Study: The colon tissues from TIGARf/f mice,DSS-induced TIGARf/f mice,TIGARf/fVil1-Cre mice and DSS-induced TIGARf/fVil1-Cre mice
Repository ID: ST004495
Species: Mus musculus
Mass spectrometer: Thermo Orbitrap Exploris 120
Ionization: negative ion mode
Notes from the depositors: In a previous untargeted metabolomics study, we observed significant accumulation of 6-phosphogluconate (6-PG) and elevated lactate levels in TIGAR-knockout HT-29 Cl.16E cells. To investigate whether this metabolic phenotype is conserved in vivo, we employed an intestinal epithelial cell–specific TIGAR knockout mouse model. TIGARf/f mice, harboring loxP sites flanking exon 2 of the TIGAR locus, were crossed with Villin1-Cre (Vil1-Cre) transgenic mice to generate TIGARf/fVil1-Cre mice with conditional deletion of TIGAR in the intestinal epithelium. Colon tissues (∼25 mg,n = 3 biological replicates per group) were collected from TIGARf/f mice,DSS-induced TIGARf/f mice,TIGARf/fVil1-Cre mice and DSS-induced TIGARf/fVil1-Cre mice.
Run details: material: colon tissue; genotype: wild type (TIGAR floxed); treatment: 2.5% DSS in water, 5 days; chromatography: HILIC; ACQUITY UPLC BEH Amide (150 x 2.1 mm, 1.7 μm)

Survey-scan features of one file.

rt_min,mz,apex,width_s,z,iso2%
5.78,272.0081,3.4e5,3,1,-
5.78,122.9759,2.8e5,2,-,-
5.78,1021.0911,2.8e5,2,1,-
5.78,106.9809,2.7e5,2,-,-
5.78,912.0511,2.6e5,2,-,-
5.78,81.9531,2.4e5,2,-,-
5.78,165.0193,2.3e5,2,-,-
5.78,1001.1079,1.7e5,1,-,-
5.78,94.9807,1.5e5,3,-,-
5.78,396.0182,5.7e5,2,-,-
5.78,114.0559,5.7e5,1,-,-
5.78,896.0766,4.2e5,2,-,-
5.78,411.9933,2.3e5,3,-,-
5.78,121.0296,2.2e5,3,-,-
5.79,116.0353,6.4e5,2,-,-
5.79,74.0247,2.7e5,2,-,-
5.79,203.0872,2.7e5,3,-,-
5.79,918.0587,1.8e5,2,-,-
5.79,460.1420,1.5e5,4,-,-
5.79,417.9999,5.6e5,3,-,-
5.79,211.0014,5.1e5,2,-,-
5.79,543.0151,4.7e5,3,-,-
5.79,793.0442,2.5e5,3,-,-
5.79,116.9285,2.3e5,16,-,-
5.79,387.1074,1.8e5,4,-,-
5.79,830.9999,1.6e5,3,-,-
5.79,668.0295,1.4e5,3,-,-
5.80,580.9710,3.3e5,1,-,-
5.80,564.9969,2.4e5,1,-,-
5.80,515.9773,1.5e5,1,-,-
5.80,217.0830,1.5e5,2,-,-
5.80,353.0064,1.5e5,2,-,-
5.80,206.0104,1.0e6,5,1,-
5.80,114.0561,9.9e5,2,1,-
5.80,500.0034,1.5e5,1,-,-
5.80,231.0235,1.4e5,1,-,-
5.80,435.0099,1.3e5,1,-,-
5.81,314.0649,2.4e5,3,-,-
5.81,370.0160,2.0e5,2,-,-
5.81,169.8777,2.0e5,14,-,-
5.81,396.2176,1.9e5,24,-,-
5.81,224.9589,1.8e5,2,-,-
5.81,288.0137,1.5e5,2,-,-
5.81,229.0078,1.4e5,3,-,-
5.81,398.1232,1.3e5,3,1,-
5.81,409.3108,1.1e6,14,1,5
5.81,341.0832,7.2e5,4,1,4
5.82,96.0203,5.6e5,2,-,-
5.82,267.0097,1.3e5,2,-,-
5.82,278.0881,4.9e5,3,1,-
5.82,83.0251,3.0e5,7,-,-
5.82,325.0889,1.8e5,4,1,-
5.83,158.9391,2.9e5,15,-,-
5.83,87.0087,2.5e5,1,-,-
5.83,204.0778,2.3e5,7,1,-
5.84,112.9856,6.0e5,5,-,-
5.84,210.0384,5.1e5,2,1,-
5.84,221.0307,2.1e5,7,-,-
5.85,143.9915,6.3e5,3,-,-
5.86,162.9399,1.9e5,12,-,-
5.87,87.0087,3.4e5,3,-,-
5.87,154.9474,2.0e5,14,-,-
5.88,103.0401,1.3e5,3,-,-
5.89,127.0013,2.1e5,6,-,-
5.89,319.0946,6.5e5,2,1,4
5.89,322.0691,5.1e5,2,1,5
5.90,172.9579,2.2e5,13,-,-
5.91,112.9856,5.5e5,4,-,-
5.93,132.0302,2.2e5,2,-,-
5.95,360.0709,1.4e5,2,-,-
5.95,141.0108,1.3e5,7,-,-
5.95,127.0013,2.3e5,7,-,-
5.96,119.9470,1.7e5,10,-,-
5.96,232.9247,1.4e5,13,-,-
5.96,83.0251,1.9e5,2,-,-
5.97,181.0289,3.3e5,2,1,-
5.98,495.1699,4.8e5,3,1,8
5.98,119.9470,1.7e5,2,-,-
6.01,87.0087,4.1e5,2,-,-
6.01,89.0244,7.3e5,3,-,-
6.01,111.0200,1.6e5,7,-,-
6.02,498.3546,5.9e5,1,1,-
6.02,470.3235,3.1e5,1,-,-
6.02,432.1740,3.0e5,1,-,-
6.02,83.0251,2.5e5,4,-,-
6.02,442.2914,1.7e5,1,-,-
6.02,278.0881,1.7e5,1,-,-
6.02,754.9734,1.4e5,1,-,-
6.02,119.0170,1.0e6,7,-,-
6.02,836.9755,1.7e5,1,-,-
6.02,72.9931,1.4e5,11,-,-
6.02,495.3807,1.4e5,1,-,-
6.03,402.9994,7.7e5,7,1,-
6.03,299.0061,4.2e5,12,-,-
6.03,636.0105,4.1e5,1,-,-
6.03,320.9972,3.0e5,8,-,-
6.03,263.0125,1.9e5,2,-,-
6.03,485.0026,1.0e6,7,-,-
6.03,813.0149,5.4e5,7,-,-
6.03,362.9808,4.1e5,7,-,-
